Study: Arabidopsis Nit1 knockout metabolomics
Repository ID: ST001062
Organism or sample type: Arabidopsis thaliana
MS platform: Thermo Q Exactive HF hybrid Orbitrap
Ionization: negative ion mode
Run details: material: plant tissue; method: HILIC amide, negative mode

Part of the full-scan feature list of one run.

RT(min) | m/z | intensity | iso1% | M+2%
8.71 | 371.1661 | 9.9e5 | - | -
8.71 | 234.0253 | 8.8e5 | - | -
8.71 | 242.0517 | 8.8e5 | - | -
8.71 | 210.0697 | 7.1e5 | - | -
8.71 | 111.0076 | 7.0e5 | - | -
8.71 | 193.0348 | 6.8e5 | - | -
8.71 | 367.0520 | 6.3e5 | - | -
8.71 | 272.0655 | 5.9e5 | - | -
8.71 | 215.0323 | 5.0e5 | - | -
8.71 | 161.0448 | 4.7e5 | - | -
8.71 | 365.1055 | 4.0e5 | - | -
8.71 | 305.0450 | 3.8e5 | - | -
8.71 | 249.0616 | 3.8e5 | - | -
8.71 | 103.0025 | 3.4e5 | - | -
8.71 | 119.0338 | 3.3e5 | - | -
8.71 | 359.0979 | 3.2e5 | - | -
8.71 | 175.0846 | 2.7e5 | - | -
8.71 | 323.1351 | 2.7e5 | - | -
8.71 | 200.0560 | 2.4e5 | - | -
8.72 | 516.2050 | 1.4e6 | - | -
8.72 | 202.0353 | 1.3e6 | - | -
8.72 | 248.0776 | 1.2e6 | - | -
8.72 | 96.0443 | 1.1e6 | - | -
8.72 | 132.0291 | 5.4e5 | - | -
8.72 | 218.0667 | 4.9e5 | - | -
8.72 | 233.0302 | 4.8e5 | - | -
8.72 | 261.0730 | 4.2e5 | - | -
8.73 | 91.0024 | 1.8e6 | - | -
8.73 | 488.1626 | 2.8e6 | 19 | -
8.73 | 207.0506 | 1.7e6 | 12 | -
8.73 | 389.1447 | 1.1e6 | - | -
8.73 | 221.0300 | 8.7e5 | - | -
8.73 | 265.0567 | 3.8e5 | - | -
8.73 | 217.0826 | 3.8e5 | - | -
8.73 | 275.0412 | 3.7e5 | - | -
8.73 | 286.1047 | 3.7e5 | - | -
8.73 | 514.1683 | 3.7e5 | - | -
8.73 | 223.0610 | 3.6e5 | - | -
8.73 | 419.0473 | 3.1e5 | - | -
8.73 | 142.0136 | 2.9e5 | - | -
8.73 | 218.0303 | 2.7e5 | - | -
8.74 | 556.1656 | 2.1e6 | - | -
8.74 | 477.1131 | 9.0e5 | 15 | -
8.74 | 383.0839 | 5.5e5 | - | -
8.74 | 604.1743 | 5.4e5 | - | -
8.74 | 100.9324 | 3.3e5 | - | -
8.75 | 429.1045 | 3.5e5 | - | -
8.75 | 451.0870 | 2.6e5 | - | -
8.76 | 91.0024 | 1.9e6 | - | -
8.76 | 237.0840 | 3.1e5 | - | -
8.77 | 231.0233 | 9.4e5 | - | -
8.77 | 251.0409 | 7.7e5 | 10 | -
8.77 | 299.0263 | 6.4e5 | - | -
8.77 | 133.0074 | 4.0e5 | - | -
8.77 | 188.0558 | 5.2e5 | - | -
8.78 | 219.0983 | 3.8e5 | - | -
8.78 | 182.9963 | 3.6e5 | - | -
8.78 | 347.0348 | 3.2e5 | - | -
8.79 | 416.1415 | 2.4e5 | 12 | -
8.80 | 267.0724 | 1.3e6 | 12 | -
8.81 | 332.0837 | 2.6e6 | 10 | 2
8.81 | 254.0155 | 3.5e5 | - | -
8.81 | 382.1107 | 2.6e5 | - | -
8.81 | 370.1106 | 5.2e5 | 13 | -
8.81 | 102.0548 | 3.9e5 | - | -
8.82 | 269.0880 | 4.3e5 | 11 | -
8.83 | 112.9845 | 6.4e5 | - | -
8.83 | 341.1090 | 5.1e5 | 15 | -
8.83 | 133.0495 | 3.8e5 | - | -
8.83 | 105.0181 | 3.4e5 | - | -
8.84 | 255.1059 | 3.8e6 | 5 | 1
8.84 | 149.0446 | 3.1e6 | 5 | -
8.84 | 163.0604 | 1.5e6 | 6 | -
8.84 | 366.1267 | 3.7e5 | - | -
8.84 | 118.0498 | 3.7e5 | - | -
8.84 | 228.0359 | 3.7e5 | - | -
8.84 | 326.1320 | 3.5e5 | 6 | -
8.84 | 358.1583 | 3.1e5 | - | -
8.84 | 196.0094 | 3.0e5 | - | -
8.84 | 173.0084 | 2.5e5 | - | -
8.84 | 480.0935 | 1.6e6 | 17 | -
8.84 | 377.0859 | 3.9e5 | - | -
8.84 | 448.2238 | 2.6e5 | 7 | -
8.86 | 507.1570 | 3.5e5 | 16 | -
8.86 | 579.1789 | 2.4e5 | 25 | -
8.87 | 146.9650 | 2.9e6 | - | -
8.87 | 475.1309 | 1.2e6 | 17 | -
8.87 | 254.0155 | 5.2e5 | 10 | -
8.87 | 101.0243 | 4.5e5 | - | -
8.87 | 250.0181 | 2.4e5 | - | -
8.88 | 217.9915 | 1.8e6 | 5 | 2
8.88 | 289.0180 | 2.4e5 | - | -
8.89 | 288.1204 | 2.7e5 | 15 | -
8.91 | 317.0550 | 2.6e6 | 11 | 4
8.92 | 406.1209 | 8.9e5 | 15 | 5
8.92 | 171.0056 | 6.8e5 | - | -
8.92 | 343.1249 | 2.2e5 | 14 | -
8.93 | 134.0165 | 2.2e6 | - | -
8.93 | 177.0397 | 5.9e5 | - | -
8.93 | 89.0232 | 5.1e5 | - | -
8.93 | 243.0181 | 2.4e5 | - | -
8.94 | 132.9857 | 4.2e5 | - | -
8.94 | 133.0073 | 3.5e5 | - | -
8.95 | 480.0935 | 1.6e6 | 17 | 4
8.95 | 346.0560 | 6.7e5 | 13 | -
8.96 | 299.0999 | 9.8e5 | 10 | -
8.98 | 217.0827 | 1.3e6 | 9 | -
8.98 | 87.0075 | 4.1e5 | - | -
8.98 | 133.0418 | 4.0e5 | - | -
8.98 | 104.0341 | 2.9e5 | - | -
8.98 | 391.0547 | 2.7e5 | - | -
8.99 | 231.9315 | 8.0e5 | - | -
8.99 | 328.0588 | 6.2e5 | 10 | -
8.99 | 635.1435 | 5.3e5 | 23 | -
8.99 | 613.1614 | 5.2e5 | 21 | 10
8.99 | 76.5188 | 3.0e5 | - | -
8.99 | 187.9412 | 2.6e5 | - | -
9.00 | 267.0724 | 2.2e6 | 10 | 2
9.00 | 330.0679 | 2.6e5 | - | -
9.01 | 101.0234 | 4.5e5 | - | -
9.02 | 249.0551 | 6.7e5 | 8 | 2
9.03 | 146.9650 | 1.3e6 | - | -
9.06 | 323.0288 | 3.6e6 | 9 | 2
9.06 | 105.0181 | 2.6e5 | - | -
9.07 | 485.1643 | 4.0e6 | 20 | 4
9.07 | 566.1150 | 1.5e6 | 21 | 4
9.07 | 224.0675 | 1.4e6 | 7 | -
9.07 | 507.1462 | 9.4e5 | 17 | -
9.07 | 113.0345 | 7.4e5 | 3 | 3
9.07 | 264.0604 | 6.4e5 | 11 | -
9.07 | 480.1477 | 5.7e5 | 20 | -
9.07 | 292.0314 | 3.6e5 | 10 | -
9.07 | 60.5192 | 3.0e5 | - | -
9.07 | 243.0753 | 2.5e5 | - | -
9.07 | 529.1284 | 2.3e5 | 23 | -
9.08 | 132.9845 | 3.4e5 | - | -
9.08 | 327.0561 | 4.9e5 | - | -
9.09 | 276.0727 | 6.8e5 | 13 | -
9.10 | 146.9650 | 1.1e6 | - | -
9.10 | 87.0077 | 4.5e5 | - | -
9.10 | 187.1195 | 2.8e5 | - | -
9.11 | 217.9916 | 7.1e5 | - | -
9.12 | 133.0073 | 3.3e5 | - | -
9.13 | 193.0348 | 1.0e6 | 8 | -
9.13 | 239.0771 | 7.1e5 | 7 | -
9.13 | 251.0409 | 6.7e5 | 11 | -
9.13 | 134.0416 | 5.8e5 | - | -
9.13 | 250.0932 | 3.5e5 | - | -
9.13 | 278.0520 | 2.8e5 | - | -
9.13 | 173.0084 | 2.7e5 | - | -
9.14 | 268.0863 | 4.6e5 | - | -
9.15 | 233.1505 | 1.0e6 | 8 | -
9.15 | 287.0499 | 3.2e6 | 9 | -
9.15 | 114.0185 | 1.5e6 | - | -
9.15 | 134.0416 | 1.1e6 | - | -
9.15 | 91.0580 | 9.9e5 | - | -
9.15 | 290.0688 | 5.4e5 | - | -
9.15 | 314.0378 | 4.7e5 | - | -
9.15 | 303.0238 | 4.3e5 | - | -
9.15 | 453.2210 | 3.0e5 | - | -
9.15 | 274.1047 | 2.5e5 | - | -
9.16 | 71.0125 | 7.4e5 | - | -
9.17 | 213.0781 | 4.3e5 | - | -
9.19 | 134.0334 | 1.4e6 | 8 | -
9.19 | 307.1149 | 8.7e5 | - | -
9.19 | 230.0069 | 4.3e5 | - | -
9.19 | 111.0076 | 3.9e5 | - | -
9.19 | 234.0254 | 2.9e5 | - | -
9.19 | 272.9585 | 2.4e5 | - | -
9.19 | 231.9553 | 2.2e5 | - | -
9.19 | 548.1840 | 2.7e6 | 22 | 5
9.19 | 207.0506 | 2.2e6 | 7 | 6
9.19 | 168.9804 | 1.9e6 | - | -
9.19 | 461.1518 | 1.5e6 | 19 | -
9.19 | 262.0570 | 1.5e6 | - | -
9.19 | 132.0024 | 1.3e6 | - | -
9.19 | 225.0038 | 1.0e6 | 13 | -
9.19 | 87.0075 | 9.3e5 | - | -
9.19 | 129.0183 | 7.8e5 | - | -
9.19 | 513.1232 | 7.3e5 | 18 | -
9.19 | 175.0240 | 7.1e5 | - | -
9.19 | 297.0829 | 6.7e5 | 7 | -
9.19 | 89.0232 | 5.7e5 | - | -
9.19 | 438.0208 | 5.6e5 | - | -
9.19 | 166.0430 | 5.4e5 | - | -
9.19 | 132.0548 | 4.1e5 | - | -
9.19 | 275.0413 | 3.6e5 | 10 | -
9.19 | 325.0568 | 3.0e5 | - | -
9.19 | 308.0990 | 2.6e5 | - | -
9.19 | 321.0828 | 2.4e5 | - | -
9.19 | 239.0660 | 2.3e5 | - | -
9.19 | 653.2157 | 2.2e5 | - | -
9.20 | 478.1419 | 9.3e5 | 24 | -
9.20 | 189.0511 | 5.9e5 | - | -
9.20 | 132.9849 | 3.7e5 | - | -
9.20 | 100.9324 | 3.2e5 | - | -
9.20 | 75.0074 | 2.3e5 | - | -
9.21 | 96.9684 | 1.1e6 | - | -
9.21 | 254.0705 | 9.4e5 | - | -
9.21 | 118.0498 | 3.5e5 | - | -
9.21 | 88.9868 | 2.3e5 | - | -
9.21 | 217.0075 | 1.3e6 | 10 | -
9.21 | 209.0299 | 7.1e5 | 5 | -
9.21 | 101.0232 | 6.2e5 | - | -
9.21 | 152.0014 | 4.6e5 | - | -
9.21 | 197.0546 | 4.0e5 | - | -
9.21 | 251.9892 | 3.7e5 | - | -
9.21 | 133.0070 | 2.7e5 | - | -
9.21 | 499.1314 | 2.4e5 | - | -
9.22 | 236.0234 | 2.4e6 | 6 | -
9.22 | 274.1048 | 8.0e5 | - | -
9.22 | 271.0496 | 4.4e5 | 9 | -
9.22 | 190.0352 | 2.5e5 | - | -
9.22 | 241.0466 | 2.3e5 | - | -
9.23 | 233.0778 | 3.3e5 | - | -
9.24 | 146.9649 | 4.1e5 | - | -
9.25 | 172.0608 | 9.8e5 | 8 | -
9.25 | 358.0558 | 4.6e5 | 14 | 36
9.25 | 133.0397 | 2.9e5 | - | -
9.25 | 315.0966 | 2.3e5 | - | -
9.27 | 273.1208 | 2.5e5 | - | -
9.28 | 245.0544 | 8.4e5 | 6 | -
9.28 | 473.1515 | 2.8e5 | - | -
9.31 | 88.0392 | 1.5e6 | - | -
9.31 | 217.0575 | 2.7e5 | - | -
9.32 | 146.9650 | 8.5e5 | - | -
9.32 | 133.0079 | 2.9e5 | - | -
9.32 | 217.9915 | 2.9e5 | - | -
9.33 | 228.0641 | 3.7e6 | 7 | -
9.33 | 168.0423 | 1.6e6 | 4 | -
9.34 | 96.9684 | 1.2e6 | - | -
9.34 | 168.0770 | 3.4e5 | - | -
9.35 | 128.0343 | 2.6e6 | 6 | -
9.35 | 219.0620 | 7.6e5 | 7 | 10
9.35 | 191.0668 | 3.1e5 | - | -
9.35 | 474.1468 | 2.6e6 | 18 | 5
9.35 | 147.0289 | 1.4e6 | 6 | -
9.35 | 537.1679 | 6.5e5 | 15 | -
9.35 | 507.1571 | 4.9e5 | 17 | -
9.35 | 496.1790 | 4.7e5 | 14 | -
9.35 | 570.1815 | 3.6e5 | 16 | -
9.35 | 431.1045 | 3.3e5 | - | -
9.35 | 587.1719 | 2.9e5 | 24 | -
9.35 | 579.1789 | 2.6e5 | 20 | -
9.35 | 177.0397 | 2.3e5 | - | -
9.36 | 439.0862 | 2.0e6 | 15 | 3
9.36 | 91.0024 | 2.0e6 | - | -
9.36 | 207.0142 | 1.5e6 | 7 | -
9.36 | 475.1306 | 7.3e5 | 23 | -
9.36 | 377.0858 | 6.8e5 | 16 | 32
9.36 | 133.0164 | 4.9e5 | - | -
9.36 | 300.0491 | 3.4e5 | - | -
9.36 | 455.1024 | 3.2e5 | 17 | -
9.36 | 683.2262 | 2.7e5 | - | -
9.36 | 75.0074 | 2.6e5 | - | -
9.39 | 96.9684 | 1.2e6 | - | -
9.39 | 131.0816 | 7.6e5 | 12 | -
9.41 | 131.0816 | 1.7e6 | 6 | -
9.41 | 134.0167 | 1.4e6 | - | -
9.41 | 347.2164 | 3.3e5 | - | -
9.41 | 584.3246 | 3.1e5 | - | -
9.41 | 174.1007 | 3.0e5 | - | -
9.42 | 135.0479 | 8.8e5 | - | -
9.42 | 236.0999 | 8.0e5 | 6 | 11
9.42 | 88.0392 | 6.4e5 | 2 | -
9.42 | 241.0918 | 2.6e5 | - | -
9.42 | 217.0075 | 6.8e5 | 6 | -
9.43 | 96.9684 | 1.1e6 | - | -
9.43 | 101.0232 | 6.2e5 | - | -
9.43 | 89.0232 | 4.5e5 | - | -
9.43 | 133.0074 | 3.1e5 | - | -
9.43 | 133.0186 | 2.8e5 | - | -
9.44 | 112.9848 | 5.2e5 | - | -
9.44 | 132.9861 | 3.2e5 | - | -
9.46 | 549.1681 | 9.7e5 | 22 | 6
9.47 | 191.0191 | 3.4e6 | 7 | -
9.47 | 566.1582 | 1.1e6 | 19 | 6
9.47 | 207.0143 | 9.9e5 | 9 | -
9.47 | 207.0506 | 4.5e5 | - | -
9.47 | 225.0038 | 3.9e5 | - | -
9.47 | 89.0232 | 4.9e5 | - | -
9.47 | 133.0418 | 2.9e5 | - | -
9.47 | 133.0191 | 2.4e5 | - | -
9.48 | 245.0544 | 5.3e5 | - | -
9.48 | 133.0085 | 2.6e5 | - | -
9.49 | 146.9650 | 3.7e6 | - | -
9.49 | 133.0076 | 2.7e5 | - | -
9.50 | 88.0392 | 5.0e5 | - | -
9.51 | 112.9845 | 6.7e5 | 2 | -
9.51 | 334.1260 | 3.8e5 | 16 | -
9.51 | 89.0232 | 3.7e5 | - | -
9.52 | 241.0118 | 1.6e6 | 6 | -
9.52 | 133.0323 | 2.3e5 | - | -
9.54 | 259.0226 | 2.1e6 | 7 | 2
9.54 | 131.0816 | 5.9e5 | - | -
9.55 | 273.0384 | 1.6e6 | 6 | 9
9.56 | 201.0876 | 3.2e5 | 9 | -
9.60 | 566.1583 | 3.0e5 | 24 | -
9.61 | 394.1470 | 2.5e5 | - | -
9.62 | 217.9915 | 8.7e5 | 5 | -
9.62 | 280.0287 | 2.4e5 | - | -
9.63 | 250.0181 | 2.8e5 | - | -
9.63 | 133.0414 | 2.2e5 | - | -
9.64 | 342.0880 | 9.4e5 | 13 | 5
9.64 | 134.0460 | 2.2e5 | - | -
9.65 | 258.0386 | 1.2e6 | 7 | -
9.66 | 404.1049 | 1.9e6 | 13 | 3
9.66 | 387.1148 | 6.4e5 | 15 | -
9.66 | 129.0183 | 2.4e5 | - | -
9.66 | 341.1091 | 2.4e5 | 14 | -
9.66 | 88.0391 | 2.3e5 | - | -
9.67 | 536.1475 | 3.7e5 | 21 | -
9.67 | 248.9219 | 2.5e5 | - | -
9.68 | 254.0154 | 5.7e5 | - | -
9.69 | 566.1583 | 3.1e5 | 20 | 7
9.69 | 260.0890 | 2.4e5 | 10 | -
9.70 | 325.0779 | 6.0e5 | 12 | -
9.71 | 259.0226 | 6.9e5 | 8 | -
9.74 | 276.9885 | 8.3e5 | 6 | 3
9.74 | 174.9553 | 2.7e5 | - | -
9.75 | 135.0288 | 1.3e6 | - | -
9.76 | 302.1360 | 2.9e5 | - | -
9.76 | 422.0880 | 2.4e5 | - | -
9.77 | 418.0433 | 2.4e5 | - | -
9.78 | 100.9324 | 2.8e5 | - | -
9.79 | 500.1022 | 6.0e5 | - | -
9.79 | 177.9721 | 3.1e5 | - | -
9.79 | 68.4908 | 2.8e5 | - | -
9.79 | 278.5527 | 2.5e5 | - | -
9.79 | 322.9414 | 2.4e5 | - | -
9.79 | 267.5321 | 2.3e5 | - | -
9.80 | 70.9974 | 2.4e6 | - | -
9.80 | 156.5566 | 3.6e5 | - | -
9.81 | 730.8809 | 6.7e5 | 62 | 24
9.81 | 729.8825 | 4.6e5 | - | -
9.81 | 274.9392 | 4.4e5 | - | -
9.81 | 159.5282 | 3.3e5 | - | -
9.81 | 614.9009 | 1.5e6 | - | -
9.81 | 616.8995 | 1.4e6 | 49 | 36
9.81 | 474.9229 | 5.8e5 | - | -
9.81 | 358.9447 | 4.9e5 | 32 | 78
9.81 | 68.7399 | 4.4e5 | - | -
9.81 | 96.7346 | 3.9e5 | - | -
9.82 | 68.2394 | 2.7e6 | - | -
9.82 | 86.9925 | 1.7e6 | - | -
9.82 | 68.2406 | 1.5e6 | - | -
9.82 | 102.9875 | 1.2e6 | - | -
9.82 | 615.9019 | 1.2e6 | - | -
9.82 | 472.9251 | 1.1e6 | - | -
9.82 | 355.0884 | 1.0e6 | - | -
9.82 | 68.7388 | 7.4e5 | - | -
9.82 | 68.4896 | 6.5e5 | - | -
9.82 | 72.9951 | 4.6e5 | - | -
9.82 | 728.8818 | 3.6e5 | - | -
9.82 | 587.9075 | 3.5e5 | - | -
9.82 | 71.9983 | 3.4e5 | - | -
9.82 | 278.5516 | 3.1e5 | - | -
9.83 | 162.9795 | 6.7e5 | - | -
9.83 | 147.9729 | 6.1e5 | - | -
9.84 | 259.0226 | 8.1e5 | - | -
9.84 | 473.9258 | 6.5e5 | - | -
9.84 | 588.9039 | 3.7e5 | - | -
9.84 | 475.9243 | 3.3e5 | - | -
9.84 | 156.5585 | 2.9e5 | - | -
9.84 | 401.0343 | 1.1e6 | - | -
9.84 | 245.9646 | 9.3e5 | - | -
9.84 | 515.0146 | 8.4e5 | - | -
9.84 | 274.0420 | 3.9e5 | - | -
9.84 | 275.0385 | 3.4e5 | - | -
9.85 | 159.0151 | 2.2e6 | 11 | 16
9.85 | 158.9423 | 2.0e6 | - | -
9.85 | 70.9974 | 2.0e6 | - | -
9.85 | 246.9614 | 1.3e6 | - | -
9.85 | 272.8807 | 9.6e5 | - | -
9.85 | 148.9487 | 3.5e5 | - | -
9.85 | 161.4545 | 3.5e5 | - | -
9.85 | 586.9059 | 3.2e5 | - | -
9.85 | 274.0463 | 3.1e5 | - | -
9.85 | 273.8807 | 2.9e5 | - | -
9.85 | 114.9652 | 2.7e5 | - | -
9.86 | 303.9121 | 5.2e5 | - | -
9.86 | 391.9367 | 4.4e5 | - | -
9.86 | 271.7229 | 3.4e5 | - | -
9.86 | 160.9391 | 3.2e5 | - | -
9.86 | 274.2039 | 3.0e5 | - | -
9.88 | 159.0134 | 1.9e6 | 13 | -
9.88 | 272.8731 | 6.5e5 | - | -
9.88 | 116.9851 | 3.7e6 | - | -
9.88 | 159.5303 | 5.6e5 | - | -
9.88 | 158.4277 | 5.4e5 | - | -
9.91 | 158.9925 | 2.4e5 | - | -
9.91 | 159.5311 | 2.4e5 | - | -
9.92 | 115.9885 | 2.6e6 | - | -
9.92 | 403.9296 | 1.4e6 | - | -
9.92 | 70.9974 | 1.3e6 | - | -
9.92 | 131.9777 | 6.7e5 | - | -
9.92 | 405.9272 | 6.6e5 | 26 | -
9.92 | 72.4869 | 6.3e5 | - | -
9.92 | 517.9103 | 4.8e5 | - | -
9.92 | 401.0526 | 3.4e5 | - | -
